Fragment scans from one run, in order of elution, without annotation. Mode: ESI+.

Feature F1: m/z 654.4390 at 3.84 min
over 30%: 81.0246 / 121.0513 / 125.9720 / 139.0609 / 163.0592. 10 to 30%: 95.0383 / 119.0354 / 135.0660 / 181.0658 / 288.0728.

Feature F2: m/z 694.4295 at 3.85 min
over 30%: 147.9518 / 551.3694. 10 to 30%: 96.0408 / 125.9700 / 286.0173 / 310.0549 / 328.0652 / 346.0749 / 552.3725. up to 10%: 93.0215.

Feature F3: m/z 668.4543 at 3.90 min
over 30%: 121.0509 / 125.9715 / 163.0586. 10 to 30%: 81.0240 / 93.0228 / 135.0660 / 139.0590 / 164.0602 / 288.0720. up to 10%: 306.0800.

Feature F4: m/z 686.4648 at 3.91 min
over 30%: 81.0234 / 121.0511 / 125.9710 / 163.0571 / 288.0725. 10 to 30%: 93.0206 / 95.0379 / 109.0520 / 135.0653 / 139.0592.

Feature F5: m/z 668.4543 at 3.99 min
over 30%: 81.0246 / 121.0511 / 125.9713 / 135.0654 / 137.0803 / 139.0612 / 163.0594. 10 to 30%: 71.0052 / 93.0230 / 181.0723.

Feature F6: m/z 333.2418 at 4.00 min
over 30%: 95.0386 / 107.0371. 10 to 30%: 55.0147 / 67.0108 / 69.0268 / 93.0236 / 105.0189 / 109.0514 / 121.0516 / 147.0264.

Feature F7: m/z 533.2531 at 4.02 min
over 30%: 447.2173 / 461.2341 / 507.2746 / 515.2432 / 516.2499. 10 to 30%: 433.2345 / 434.2393 / 435.2524 / 436.2580 / 462.2372.

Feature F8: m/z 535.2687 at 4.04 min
over 30%: 434.1978 / 435.2087 / 447.1738 / 462.1908 / 506.1835 / 507.1875 / 507.2328 / 508.2352. 10 to 30%: 405.1589 / 463.1889.

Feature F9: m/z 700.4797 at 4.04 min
over 30%: 121.0504 / 125.9708 / 163.0593. 10 to 30%: 81.0236 / 95.0359 / 107.0369 / 135.0652 / 164.0596 / 181.0704 / 288.0732.

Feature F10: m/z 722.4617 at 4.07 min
over 30%: 147.9498 / 310.0537 / 579.4019. 10 to 30%: 191.1231 / 286.0198 / 328.0635 / 346.0772 / 553.4154 / 555.4036 / 580.4013.

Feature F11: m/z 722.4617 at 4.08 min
over 30%: 147.9511 / 579.3998. 10 to 30%: 310.0542 / 311.0579 / 328.0642 / 346.0773 / 553.4214 / 580.4070. up to 10%: 286.0137 / 555.3852.

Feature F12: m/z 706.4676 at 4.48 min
over 30%: 148.0036 / 312.1237. 10 to 30%: 313.1255 / 563.4429. up to 10%: 163.1435 / 330.1343 / 399.3200 / 537.4648 / 564.4470 / 688.4487.

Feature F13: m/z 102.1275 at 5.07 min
over 30%: 58.0647.

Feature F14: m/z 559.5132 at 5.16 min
over 30%: 559.5147. up to 10%: 73.0280 / 98.0742 / 106.9964 / 121.1005 / 186.1340 / 401.2311 / 470.3945 / 500.4858 / 516.3196.

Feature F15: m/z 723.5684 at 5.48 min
over 30%: 723.5770. 10 to 30%: 59.0490. up to 10%: 57.0186 / 81.0292 / 87.0467 / 109.0275 / 115.0752 / 191.1776 / 473.3560 / 474.3569.

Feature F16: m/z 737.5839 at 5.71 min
over 30%: 737.5849. 10 to 30%: 59.0496. up to 10%: 74.0994 / 87.0413 / 94.0482 / 175.1274 / 281.0516 / 370.2036 / 371.2185 / 488.3786.

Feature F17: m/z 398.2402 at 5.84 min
over 30%: 398.2390. 10 to 30%: 89.0608 / 310.3119. up to 10%: 96.0896 / 268.1472.

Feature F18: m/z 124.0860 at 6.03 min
over 30%: 57.9350. 10 to 30%: 66.0325. up to 10%: 50.0156 / 52.9456 / 53.0362 / 53.9386 / 59.9299 / 67.9351 / 80.9748 / 107.0710.

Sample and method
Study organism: Marine sponges, algae and tunicates
Study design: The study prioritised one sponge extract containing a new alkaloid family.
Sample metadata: material: marine sponge n-BuOH extract; extract: n-BuOH partition of EtOH extract; method: UPLC-QTOF MS/MS, Agilent 6545
Study: Marine Specimens Lab
Accession: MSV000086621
